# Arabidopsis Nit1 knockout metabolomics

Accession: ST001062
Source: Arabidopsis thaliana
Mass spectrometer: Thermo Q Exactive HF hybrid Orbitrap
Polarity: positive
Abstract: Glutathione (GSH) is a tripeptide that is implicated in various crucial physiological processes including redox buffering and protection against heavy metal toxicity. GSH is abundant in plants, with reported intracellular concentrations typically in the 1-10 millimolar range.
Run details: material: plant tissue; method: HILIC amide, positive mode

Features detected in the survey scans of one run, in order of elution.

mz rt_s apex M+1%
92.0370 525 6.2e5 -
198.0527 525 5.4e5 -
214.1002 525 5.9e5 -
309.1294 526 4.9e6 11
74.0965 526 3.1e6 -
286.0535 526 1.9e6 11
175.1191 526 1.8e6 -
381.0797 526 1.7e6 14
333.1771 526 1.2e6 -
302.0276 526 8.1e5 -
169.0585 526 7.8e5 -
233.1862 526 5.5e5 -
221.1134 527 1.9e6 -
61.0399 527 7.6e5 -
208.0817 527 6.2e5 -
321.1295 527 4.3e6 12
84.0445 527 3.7e6 -
365.1057 527 3.3e6 13
293.0844 527 1.4e6 -
246.0611 527 8.6e5 7
172.0717 527 8.5e5 -
331.1115 527 5.8e5 -
214.0802 527 5.6e5 -
490.1769 527 5.4e5 -
88.0758 528 5.2e6 -
360.1503 528 2.2e6 14
118.0651 529 1.9e6 -
189.1731 529 7.1e5 -
130.3266 529 6.7e5 -
131.5430 529 6.1e5 -
130.7173 529 5.9e5 -
97.0761 530 2.5e6 -
524.5079 530 1.0e6 -
524.5347 530 9.5e5 -
115.0996 530 9.3e5 -
297.2279 530 5.0e6 11
153.1112 530 1.3e6 -
66.0684 530 8.1e5 -
73.0637 530 7.5e5 -
132.9633 530 6.8e5 -
129.3320 530 6.7e5 -
261.2512 530 3.5e6 -
60.0559 530 3.1e6 -
248.2083 530 6.4e5 -
187.1442 532 3.3e6 13
214.1014 532 9.9e5 -
74.0965 533 3.1e6 -
290.1350 533 6.2e5 -
170.0926 534 1.5e6 -
172.0718 534 1.5e6 9
365.1059 534 1.4e6 16
454.1317 534 5.6e5 -
129.0369 534 5.5e5 -
132.1326 535 5.2e6 -
367.1216 535 1.3e6 -
74.0965 536 3.2e6 -
118.0864 536 3.0e6 -
348.0708 536 2.7e6 11
219.1705 536 2.1e6 12
118.0652 536 2.0e6 -
84.0445 536 1.7e6 -
482.1081 536 1.4e6 19
301.1147 536 1.1e6 -
310.1134 536 6.6e5 -
233.1862 536 6.0e5 -
157.1337 537 2.3e6 8
156.1497 537 1.8e6 9
289.2238 537 9.3e5 13
175.1574 537 5.4e5 -
193.1318 537 1.2e6 20
214.0802 537 7.6e5 -
77.0390 538 6.9e5 -
74.0965 538 2.8e6 -
260.1972 538 6.1e5 -
615.1755 539 3.4e6 24
118.0652 539 1.9e6 -
77.0210 539 1.3e6 -
258.1104 539 1.1e6 6
179.0486 539 8.4e5 -
77.0225 539 7.9e5 -
337.1246 539 6.5e5 8
472.2885 539 5.4e5 13
637.1573 539 9.6e5 24
236.6477 539 6.5e5 -
346.0474 540 2.9e6 12
331.0770 540 9.2e5 -
116.0707 540 1.0e6 -
90.0551 540 9.5e5 -
258.1452 540 5.7e5 -
206.1521 541 3.2e6 21
188.1507 541 1.5e6 6
231.0981 541 9.1e5 11
61.0399 541 8.7e5 -
74.0965 541 2.9e6 -
360.1505 541 1.4e6 14
365.1058 541 1.3e6 16
381.0796 541 8.5e5 12
325.0435 542 1.2e6 10
216.0948 542 6.1e5 -
214.1020 542 8.0e5 -
310.1133 542 6.3e5 -
259.1477 543 5.4e5 -
266.0750 544 5.1e6 8
369.2500 544 4.9e6 19
188.1395 544 2.0e6 -
282.0489 544 1.7e6 11
233.6550 544 1.3e6 27
146.0812 544 5.6e5 -
84.0445 544 1.6e6 -
296.1609 545 9.4e5 -
170.1177 545 8.0e5 -
88.0758 545 5.1e6 -
172.1208 546 2.6e6 20
343.2344 546 1.7e6 18
246.1816 546 7.4e5 -
116.0341 546 5.8e5 -
219.1454 546 2.0e6 8
74.0237 547 1.2e6 -
203.1140 547 9.8e5 -
173.1399 547 7.8e5 -
219.0478 547 7.4e5 -
175.1191 547 2.3e6 -
261.0587 547 2.1e6 9
170.0577 547 2.0e6 -
133.0609 547 1.5e6 -
365.1058 547 1.4e6 -
381.0799 547 8.5e5 -
277.0323 547 7.6e5 -
176.1032 547 6.6e5 -
172.0006 547 5.6e5 -
252.1080 548 3.9e6 10
270.1008 548 3.8e6 9
274.0900 548 3.4e6 9
91.0583 548 1.2e6 -
290.0639 548 8.8e5 26
119.0532 548 7.3e5 -
136.0574 548 7.2e5 -
292.0829 548 6.4e5 -
190.1575 549 3.8e6 -
74.0237 549 3.3e6 -
276.1192 549 1.9e6 -
316.0523 549 3.9e6 -
84.0808 549 2.0e6 -
304.1507 549 1.4e6 -
178.0087 549 9.7e5 -
106.0500 549 9.5e5 -
144.1384 549 8.7e5 -
366.1167 549 6.0e5 -
344.1343 549 5.8e5 -
382.0905 549 5.6e5 -
309.1295 550 4.6e6 13
331.1116 550 2.3e6 -
244.1659 550 1.7e6 -
205.1551 550 1.3e6 -
123.5943 550 2.8e6 -
274.1876 550 1.6e6 -
79.0213 550 6.0e5 -
189.1701 551 4.6e6 9
131.1292 551 3.2e6 -
550.1983 551 2.7e6 20
219.1454 551 1.5e6 -
505.2608 551 4.7e6 21
455.1166 551 3.4e6 17
434.1871 551 2.0e6 24
417.1606 551 5.6e5 -
88.0758 552 5.2e6 -
74.0965 552 2.8e6 -
156.1132 552 6.2e5 -
462.2184 552 5.5e5 -
276.1193 553 1.7e6 10
256.0852 553 1.7e6 -
184.0279 553 9.1e5 -
331.1504 553 7.1e5 -
317.2187 553 6.3e5 -
189.1349 553 3.6e6 8
77.0389 553 5.9e5 -
174.0763 554 2.7e6 9
118.0652 554 1.9e6 -
128.0707 554 6.4e5 -
344.1949 554 2.8e6 15
275.2081 554 9.5e5 -
360.0704 554 8.2e5 -
192.1052 554 5.5e5 -
206.0554 555 3.5e6 7
275.1353 555 3.3e6 8
222.0293 555 1.3e6 6
110.0713 556 4.1e6 9
146.1653 556 1.6e6 10
257.1973 556 1.1e6 -
431.2616 556 8.7e5 -
358.1854 556 6.9e5 -
339.1432 556 1.0e6 -
144.1021 556 7.1e5 -
292.1691 556 6.3e5 -
157.0744 557 8.7e5 -
118.0652 557 1.9e6 -
178.0588 558 1.0e6 -
389.1217 558 9.9e5 -
189.1707 558 8.0e5 -
88.0758 558 4.9e6 -
347.1403 559 3.9e6 12
327.1409 559 1.2e6 -
165.0736 559 1.3e6 -
74.0601 559 1.1e6 -
101.0792 560 5.7e5 -
110.0715 561 4.1e6 -
184.0659 561 1.1e6 -
343.1238 562 4.2e6 14
388.1816 562 2.8e6 22
476.1614 562 2.7e6 18
381.0796 562 2.4e6 12
707.2225 562 1.3e6 31
181.0709 562 8.5e5 -
548.1721 562 2.5e6 14
147.0765 563 1.1e6 -
184.0833 563 1.0e6 -
118.0863 563 3.3e6 -
74.0965 563 2.7e6 -
118.0652 563 2.0e6 -
146.1653 564 3.1e6 -
116.0707 564 1.7e6 -
338.1859 564 5.7e5 -
349.2310 565 4.1e6 10
176.1162 565 3.9e6 -
74.0966 565 2.4e6 -
205.1298 565 1.3e6 -
130.0976 565 9.0e5 -
158.0925 565 6.6e5 -
371.2129 565 6.1e5 -
197.1011 565 1.1e6 -
88.0758 566 5.2e6 -
118.0863 566 3.3e6 -
214.1007 566 6.1e5 -
367.1397 567 4.4e6 -
184.0829 567 5.6e5 -
527.1588 568 1.7e6 19
522.2033 568 1.2e6 -
216.0949 568 6.1e5 -
77.0389 568 5.9e5 -
118.0652 568 1.7e6 -
214.0776 568 9.2e5 -
102.0551 568 3.3e6 -
214.1015 569 6.1e5 -
184.0660 569 5.5e5 -
84.0809 569 2.8e6 6
779.9365 569 1.2e6 81
330.1792 569 1.1e6 17
129.1023 569 1.1e6 -
169.0947 569 8.8e5 -
779.7688 569 8.4e5 162
98.0602 569 7.8e5 -
368.1435 569 5.5e5 -
109.0286 571 9.2e5 -
293.2339 571 8.8e5 -
283.0193 571 6.9e5 -
244.0931 571 3.0e6 12
74.0965 572 2.8e6 -
115.0867 573 3.5e6 5
132.0479 573 8.2e5 -
70.0653 573 8.2e5 -
316.1635 573 6.2e5 -
146.1653 573 4.1e6 -
203.1028 573 3.4e6 8
84.0445 573 1.3e6 -
216.2073 573 8.4e5 -
214.1002 573 7.4e5 -
164.0741 574 3.9e6 -
118.0864 574 3.4e6 -
264.1921 574 1.1e6 14
118.0652 575 1.8e6 -
147.0765 575 1.2e6 -
204.1345 575 1.6e6 9
214.1017 575 7.8e5 -
522.2034 575 5.7e5 22
459.1702 575 5.7e5 -
214.0802 576 7.7e5 -
259.1477 576 6.2e5 -
293.1821 576 7.5e5 13
218.0720 577 1.2e6 25
276.1671 577 9.3e5 -
260.0533 578 1.2e6 10
88.0758 579 5.1e6 -
116.0707 579 1.0e6 -
250.0937 579 7.8e5 12
191.1215 579 6.3e5 -
118.0863 579 3.4e6 -
74.0965 579 3.1e6 -
304.1870 579 1.4e6 15
365.1058 579 1.3e6 14
84.0445 579 1.3e6 -
360.1504 579 8.4e5 10
298.0972 579 6.1e5 13
296.0298 580 5.7e5 -
233.1862 580 5.5e5 -
262.1035 581 7.9e5 10
211.0644 581 9.5e5 17
74.0965 581 2.9e6 -
118.0652 581 1.8e6 -
315.0846 581 5.5e5 24
184.9857 582 6.9e5 -
302.1173 582 6.7e5 11
84.0445 582 1.2e6 -
204.1344 583 8.0e5 8
276.1557 583 7.6e5 -
74.0965 584 2.9e6 -
102.0551 584 1.3e6 -
424.1024 585 7.7e5 12
298.1877 586 4.8e6 13
379.0851 586 2.0e6 12
374.1297 587 2.9e6 13
304.1507 587 2.7e6 -
102.0551 587 1.4e6 -
214.0802 587 7.8e5 -
74.0965 588 2.8e6 -
151.0410 588 1.3e6 -
110.0125 588 1.1e6 -
128.0238 588 6.9e5 -
129.1387 589 3.1e6 -
112.1121 589 7.9e5 -
243.2182 589 6.5e5 -
231.2182 589 2.1e6 14
94.5469 589 1.6e6 -
358.9787 589 1.4e6 -
468.9141 589 9.1e5 -
498.9075 589 8.9e5 -
269.9488 589 8.8e5 -
428.9343 589 8.5e5 -
226.9878 589 7.5e5 -
614.8857 589 5.4e5 -
83.5360 589 4.5e6 -
339.9667 589 3.8e6 29
400.9392 589 2.7e6 -
268.9481 589 2.4e6 -
73.5318 589 2.1e6 -
410.9236 589 2.1e6 -
296.9430 589 1.6e6 -
401.9401 589 1.4e6 -
287.9596 589 1.4e6 -
112.0128 589 1.1e6 -
110.0039 589 1.0e6 -
412.9210 589 1.0e6 -
497.9099 589 1.0e6 -
411.9247 589 1.0e6 -
270.9454 589 9.9e5 -
245.9950 589 8.8e5 -
113.0096 589 8.7e5 -
139.5274 589 8.0e5 -
241.0157 589 7.5e5 -
515.9208 589 6.7e5 -
297.9443 589 6.6e5 -
359.9752 589 6.6e5 -
334.9615 589 6.5e5 -
298.9408 589 6.2e5 -
180.0731 589 6.1e5 -
470.9126 589 5.8e5 -
469.9150 589 5.6e5 -
413.9225 589 5.6e5 -
517.9184 589 5.6e5 -
638.8842 589 5.4e5 -
424.9563 590 5.2e6 -
91.5425 590 4.8e6 -
338.9708 590 4.1e6 -
83.0375 590 3.8e6 -
95.0439 590 3.7e6 -
88.0759 590 3.6e6 -
379.9975 590 3.0e6 -
94.5455 590 2.8e6 -
170.0462 590 2.5e6 11
155.0301 590 2.3e6 -
327.9853 590 2.1e6 -
311.9718 590 2.0e6 35
310.9757 590 2.0e6 -
269.0109 590 1.7e6 -
402.9366 590 1.6e6 -
123.0554 590 1.6e6 -
324.2133 590 1.6e6 -
152.0326 590 1.4e6 -
471.0242 590 1.3e6 -
103.0505 590 1.1e6 -
124.0413 590 1.1e6 -
496.9090 590 1.1e6 -
582.8942 590 1.1e6 -
377.5343 590 1.1e6 -
382.9286 590 1.1e6 -
514.9196 590 9.7e5 -
584.8933 590 9.7e5 61
62.0240 590 9.7e5 -
66.2525 590 9.7e5 -
451.9500 590 9.4e5 -
516.9178 590 8.8e5 -
328.9865 590 8.2e5 -
384.9260 590 8.0e5 22
583.8956 590 7.9e5 -
329.9828 590 7.5e5 -
403.9379 590 7.5e5 -
538.9371 590 7.2e5 -
147.0306 590 6.7e5 -
453.9486 590 6.7e5 -
640.8828 590 6.6e5 -
395.9602 590 6.4e5 -
